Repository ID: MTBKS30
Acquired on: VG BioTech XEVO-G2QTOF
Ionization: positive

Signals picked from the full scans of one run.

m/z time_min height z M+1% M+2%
534.221 5.05 1.3e2 - - -
455.251 5.05 1.3e2 - - -
665.317 5.06 3.5e2 - - -
608.283 5.06 2.9e2 - - -
125.097 5.06 2.5e2 - - -
569.250 5.06 2.2e2 - - -
794.334 5.06 2.1e2 - - -
535.226 5.06 2.0e2 - - -
365.148 5.06 1.8e2 - - -
437.267 5.06 1.4e2 - - -
810.367 5.06 2.0e2 - - -
195.134 5.06 2.0e2 - - -
737.331 5.06 1.5e2 - - -
739.325 5.06 1.4e2 - - -
123.081 5.06 1.7e2 - - -
149.930 5.06 1.6e2 - - -
308.095 5.06 1.5e2 - - -
407.256 5.06 1.4e2 - - -
1476.437 5.06 1.3e2 - - -
147.931 5.06 1.3e2 - - -
608.250 5.06 1.2e2 - - -
665.304 5.07 3.0e2 - - -
647.302 5.07 3.6e2 - - -
169.089 5.07 3.6e2 - - -
155.106 5.07 2.2e2 - - -
171.992 5.07 1.8e2 - - -
535.242 5.07 1.6e2 - - -
666.316 5.07 1.5e2 - - -
1476.144 5.07 1.3e2 - - -
535.217 5.08 2.0e2 - - -
469.259 5.08 1.9e2 - - -
199.987 5.08 1.4e2 - - -
567.216 5.08 2.4e2 - - -
795.348 5.08 2.3e2 - - -
177.055 5.08 1.7e2 - - -
139.110 5.08 1.3e2 - - -
453.266 5.09 1.6e2 - - -
147.931 5.09 1.5e2 - - -
171.146 5.09 2.5e2 - - -
534.237 5.09 2.2e2 - - -
